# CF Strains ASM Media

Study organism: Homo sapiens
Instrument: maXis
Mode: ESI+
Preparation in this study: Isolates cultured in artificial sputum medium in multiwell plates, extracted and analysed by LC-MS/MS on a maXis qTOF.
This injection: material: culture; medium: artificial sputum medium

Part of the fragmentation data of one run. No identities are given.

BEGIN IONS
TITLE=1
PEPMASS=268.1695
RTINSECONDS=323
158.063 25
159.069 100
161.068 17
168.032 17
172.073 32
184.074 32
198.093 23
199.100 25
207.100 17
268.169 22
END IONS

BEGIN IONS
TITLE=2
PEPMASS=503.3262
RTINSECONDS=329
107.085 10
244.086 13
244.168 100
245.173 27
246.173 14
253.008 10
260.164 93
261.170 33
343.117 13
352.921 10
END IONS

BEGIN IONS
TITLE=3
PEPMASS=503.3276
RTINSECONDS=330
159.064 13
244.170 100
245.173 24
246.177 8
247.180 9
260.164 78
261.169 18
284.105 9
318.911 10
327.178 8
END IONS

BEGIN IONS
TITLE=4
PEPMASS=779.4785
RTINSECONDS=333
160.043 11
172.034 10
223.136 14
260.165 100
261.169 41
330.209 12
419.232 13
456.243 11
550.936 11
716.977 12
END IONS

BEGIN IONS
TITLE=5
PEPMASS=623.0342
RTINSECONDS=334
268.992 26
311.952 33
351.964 30
391.966 30
413.977 70
477.990 33
540.004 100
558.017 40
621.418 100
623.029 89
END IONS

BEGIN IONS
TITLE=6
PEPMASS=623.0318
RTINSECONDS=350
264.267 15
282.281 14
393.966 20
413.983 20
415.965 19
455.991 14
477.987 28
540.005 100
558.016 24
623.029 71
END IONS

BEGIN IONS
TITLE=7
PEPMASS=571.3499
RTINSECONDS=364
145.104 6
198.086 13
232.833 6
286.179 100
287.180 32
409.260 6
438.193 6
439.134 7
444.319 6
462.767 6
END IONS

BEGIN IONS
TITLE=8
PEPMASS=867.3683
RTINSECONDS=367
132.080 6
208.967 6
415.217 5
437.197 11
451.196 6
453.167 100
454.166 23
455.167 16
456.168 7
742.938 5
END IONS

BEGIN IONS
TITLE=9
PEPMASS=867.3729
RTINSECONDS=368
120.080 11
183.100 11
190.105 11
437.198 16
438.212 10
453.167 100
454.174 50
455.168 24
492.241 10
526.887 10
END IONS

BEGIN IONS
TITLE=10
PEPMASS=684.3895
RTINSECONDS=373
249.981 14
270.186 100
271.189 19
272.199 55
273.207 33
292.176 13
299.121 13
391.092 14
436.788 14
622.019 14
END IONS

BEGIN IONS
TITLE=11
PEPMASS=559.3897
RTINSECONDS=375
217.128 4
270.184 45
271.190 9
272.200 100
273.204 32
274.206 9
288.196 99
289.199 24
290.207 5
292.164 6
END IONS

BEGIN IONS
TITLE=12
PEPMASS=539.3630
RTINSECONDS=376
181.088 5
184.073 5
185.083 4
231.960 4
244.987 4
270.185 100
271.188 13
272.200 92
273.203 10
485.310 5
END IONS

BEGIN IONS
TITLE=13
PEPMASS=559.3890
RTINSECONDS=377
107.096 4
116.989 4
160.995 4
270.183 45
271.188 8
272.200 100
273.204 35
288.194 89
289.197 24
290.203 4
END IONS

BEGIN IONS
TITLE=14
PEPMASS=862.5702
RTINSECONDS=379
131.006 16
164.921 18
206.928 14
288.194 100
289.198 30
290.225 15
467.186 16
708.993 14
783.139 15
826.731 15
END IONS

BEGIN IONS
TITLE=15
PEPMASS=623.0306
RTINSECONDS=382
95.093 22
287.947 25
351.962 28
363.290 23
393.975 26
415.972 23
477.991 42
540.005 79
541.008 27
623.028 100
END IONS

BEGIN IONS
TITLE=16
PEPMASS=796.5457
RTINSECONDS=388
256.004 23
277.191 24
394.124 26
405.180 22
458.007 26
644.904 27
659.596 26
712.947 23
730.023 27
796.553 100
END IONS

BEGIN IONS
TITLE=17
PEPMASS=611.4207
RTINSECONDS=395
282.283 22
298.216 100
298.277 13
299.220 19
301.280 13
312.203 15
313.231 20
314.212 57
315.211 15
425.208 14
END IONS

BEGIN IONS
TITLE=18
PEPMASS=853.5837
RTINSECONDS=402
104.016 28
117.088 15
118.092 19
214.078 15
285.245 16
318.290 16
499.249 21
521.282 17
678.368 15
853.586 100
END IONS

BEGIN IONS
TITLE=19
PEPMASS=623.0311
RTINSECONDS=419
290.925 27
331.955 30
370.951 31
475.992 40
477.986 32
478.996 27
540.004 88
541.008 38
558.019 29
623.033 100
END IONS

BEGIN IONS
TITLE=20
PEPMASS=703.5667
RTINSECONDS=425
184.074 100
185.074 14
215.952 13
242.282 13
244.170 13
249.108 13
349.271 13
465.770 13
467.277 14
519.321 13
END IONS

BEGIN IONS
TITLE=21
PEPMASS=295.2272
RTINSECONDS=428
159.067 31
161.096 15
168.081 14
172.077 27
173.081 13
183.068 14
184.077 100
185.085 29
186.092 12
198.089 17
END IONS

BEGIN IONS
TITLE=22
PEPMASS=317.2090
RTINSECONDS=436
144.046 22
146.062 23
159.067 100
162.058 22
172.074 45
175.065 27
176.068 34
184.069 19
186.089 32
200.067 24
END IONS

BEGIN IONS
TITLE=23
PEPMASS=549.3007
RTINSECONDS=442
104.993 12
133.092 8
149.053 9
215.103 9
233.115 14
377.148 8
377.330 10
379.129 10
379.169 100
380.176 35
END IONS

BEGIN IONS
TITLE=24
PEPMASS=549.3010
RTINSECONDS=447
215.100 7
231.946 7
233.114 22
234.133 7
252.269 7
275.127 7
334.151 7
379.172 100
380.174 26
549.305 7
END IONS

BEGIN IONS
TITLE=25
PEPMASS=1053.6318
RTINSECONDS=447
434.262 5
527.325 7
544.791 7
546.354 5
547.299 5
548.369 5
549.217 5
549.303 100
550.303 24
551.357 11
END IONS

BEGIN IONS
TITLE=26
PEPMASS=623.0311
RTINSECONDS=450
255.191 42
319.222 85
331.946 38
393.964 44
413.976 32
457.980 45
540.006 78
558.015 43
621.403 38
623.033 100
END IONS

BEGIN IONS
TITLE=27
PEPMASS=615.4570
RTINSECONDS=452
112.081 11
124.077 9
184.191 13
224.966 10
319.224 100
320.228 31
321.126 9
321.244 10
361.260 9
379.166 14
END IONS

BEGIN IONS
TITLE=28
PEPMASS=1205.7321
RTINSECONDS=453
129.054 6
293.118 7
388.312 8
500.660 6
522.373 6
527.318 22
528.318 18
701.404 100
702.406 31
703.414 8
END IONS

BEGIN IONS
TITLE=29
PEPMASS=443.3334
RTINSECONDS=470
109.098 11
125.075 14
133.103 12
169.124 13
179.071 16
226.133 13
237.108 13
300.301 12
340.320 20
443.334 100
END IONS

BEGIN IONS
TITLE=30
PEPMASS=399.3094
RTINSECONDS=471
120.049 17
135.078 14
135.118 12
163.146 12
184.079 17
232.130 15
264.269 15
270.056 14
273.964 13
399.304 100
END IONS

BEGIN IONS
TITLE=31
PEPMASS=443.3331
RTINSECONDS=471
155.145 12
162.979 12
190.124 10
213.114 10
227.106 11
283.254 19
340.320 10
341.324 16
350.282 10
443.335 100
END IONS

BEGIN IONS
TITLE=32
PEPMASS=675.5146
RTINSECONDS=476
104.105 6
132.107 7
191.176 7
259.060 6
321.239 98
322.243 24
323.245 18
377.267 100
377.322 7
378.268 13
END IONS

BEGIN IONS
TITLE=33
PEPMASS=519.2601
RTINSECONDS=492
161.124 10
164.151 10
167.101 10
307.104 13
364.181 12
381.217 10
426.731 10
496.807 9
499.372 11
519.259 100
END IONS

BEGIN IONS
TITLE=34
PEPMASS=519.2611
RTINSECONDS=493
109.101 10
133.103 8
251.050 15
275.108 10
307.110 9
308.125 9
331.200 10
455.731 9
517.383 12
519.259 100
END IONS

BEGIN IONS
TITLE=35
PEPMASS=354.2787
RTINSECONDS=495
125.000 22
159.067 25
159.089 9
172.079 23
173.108 10
184.071 13
209.188 10
228.135 10
266.280 11
354.280 100
END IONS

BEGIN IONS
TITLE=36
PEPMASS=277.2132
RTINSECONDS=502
78.086 10
132.044 11
173.097 11
174.052 13
175.063 100
176.067 26
180.057 12
188.074 16
202.084 19
203.090 14
END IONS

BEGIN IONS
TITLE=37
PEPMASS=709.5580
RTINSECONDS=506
184.073 7
351.250 6
353.265 86
354.271 16
355.275 8
356.269 10
377.306 7
378.334 6
379.282 100
380.286 21
END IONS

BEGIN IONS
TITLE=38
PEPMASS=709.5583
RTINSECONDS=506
181.159 3
199.168 3
351.247 4
353.266 76
354.270 17
355.271 4
379.225 3
379.283 100
380.284 32
381.287 5
END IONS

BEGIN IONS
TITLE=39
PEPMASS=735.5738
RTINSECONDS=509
153.919 6
184.074 100
185.080 8
239.090 7
379.280 79
380.284 19
591.531 14
592.527 8
679.423 10
735.574 9
END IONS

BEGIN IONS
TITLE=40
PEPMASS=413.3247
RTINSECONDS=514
79.057 15
96.090 21
113.098 16
137.131 15
163.146 15
184.072 15
296.233 16
382.405 15
395.709 15
413.322 100
END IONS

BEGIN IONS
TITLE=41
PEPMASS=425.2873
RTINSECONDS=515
81.072 4
123.117 2
149.128 3
184.069 2
191.181 2
210.221 2
325.146 3
354.195 3
389.313 3
425.287 100
END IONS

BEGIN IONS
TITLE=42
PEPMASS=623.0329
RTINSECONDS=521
264.266 49
415.969 43
455.980 40
475.991 36
477.988 100
540.001 100
541.027 32
558.013 81
621.482 34
623.034 77
END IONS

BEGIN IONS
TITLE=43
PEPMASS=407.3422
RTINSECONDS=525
121.101 13
125.020 12
174.145 13
175.151 13
182.083 13
184.072 61
196.111 15
207.058 14
264.270 20
407.341 100
END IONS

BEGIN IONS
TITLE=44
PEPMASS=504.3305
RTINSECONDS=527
216.145 14
236.128 23
254.137 29
305.177 16
332.181 41
392.208 27
442.295 15
444.311 39
444.353 14
504.330 100
END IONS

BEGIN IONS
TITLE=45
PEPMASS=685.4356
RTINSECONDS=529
149.143 13
173.048 14
243.214 12
303.234 14
308.288 15
399.205 20
547.461 17
548.498 17
611.517 16
685.435 100
END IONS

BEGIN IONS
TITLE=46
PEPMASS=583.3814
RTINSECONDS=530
239.165 35
264.268 32
265.266 26
269.152 20
283.264 50
385.220 38
398.373 20
421.256 37
437.323 42
583.382 100
END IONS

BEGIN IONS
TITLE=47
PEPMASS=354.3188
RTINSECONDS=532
77.005 59
104.115 68
123.080 53
124.997 76
142.157 53
149.119 52
217.111 57
255.207 53
264.263 100
283.332 59
END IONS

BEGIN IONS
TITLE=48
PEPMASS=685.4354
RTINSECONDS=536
87.042 6
145.996 6
184.079 7
245.037 10
301.211 8
493.308 6
547.471 14
553.351 8
607.429 6
685.433 100
END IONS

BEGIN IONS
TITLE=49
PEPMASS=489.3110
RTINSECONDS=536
79.054 13
122.094 13
126.996 12
131.074 13
135.113 13
386.291 13
424.364 12
441.286 12
487.378 13
489.310 100
END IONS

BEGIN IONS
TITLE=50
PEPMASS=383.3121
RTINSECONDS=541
93.074 49
99.092 52
111.084 45
111.983 45
130.157 50
157.110 55
172.074 87
186.084 46
265.266 46
383.311 100
END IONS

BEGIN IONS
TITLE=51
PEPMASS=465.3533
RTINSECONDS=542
125.071 15
131.086 12
133.106 12
169.077 14
179.180 14
190.123 18
196.122 11
371.790 12
462.366 17
465.353 100
END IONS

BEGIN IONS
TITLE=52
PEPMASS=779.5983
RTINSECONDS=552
183.121 4
184.074 5
381.299 12
383.303 6
421.292 100
422.294 19
423.301 8
603.544 5
775.516 5
775.571 5
END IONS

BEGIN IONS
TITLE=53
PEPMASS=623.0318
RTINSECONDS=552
179.106 15
340.199 21
382.277 18
405.300 15
417.159 17
538.240 15
540.004 22
620.371 19
620.415 16
623.031 100
END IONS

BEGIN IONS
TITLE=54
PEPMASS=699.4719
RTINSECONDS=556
117.091 20
175.130 18
184.073 100
186.119 17
244.166 17
252.154 17
337.108 22
338.167 18
386.232 16
605.553 21
END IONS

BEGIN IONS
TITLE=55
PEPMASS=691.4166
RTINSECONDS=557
115.079 16
184.072 14
279.126 18
446.195 18
548.468 17
549.481 28
551.505 16
689.438 14
689.576 17
691.419 100
END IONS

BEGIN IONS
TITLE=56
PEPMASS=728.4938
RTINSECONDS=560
117.089 27
184.073 20
186.124 29
591.533 54
685.434 100
685.512 17
686.436 73
687.442 20
725.491 26
726.547 18
END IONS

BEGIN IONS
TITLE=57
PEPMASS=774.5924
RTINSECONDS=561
137.140 15
184.073 100
185.070 13
189.163 14
298.210 18
603.460 15
604.522 20
631.546 27
634.585 24
774.585 24
END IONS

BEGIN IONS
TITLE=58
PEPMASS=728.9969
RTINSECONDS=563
184.074 19
186.125 35
215.149 21
563.366 17
590.513 21
591.542 43
685.435 100
686.438 53
687.446 17
726.485 16
END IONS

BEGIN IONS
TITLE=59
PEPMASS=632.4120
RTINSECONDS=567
209.081 38
264.276 25
282.276 20
290.130 20
570.175 22
572.390 25
573.440 23
629.448 23
630.397 20
632.414 100
END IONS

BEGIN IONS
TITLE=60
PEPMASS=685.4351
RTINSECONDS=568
114.100 6
184.075 7
203.134 6
239.160 7
278.195 7
383.191 6
477.568 6
527.375 7
547.469 12
685.436 100
END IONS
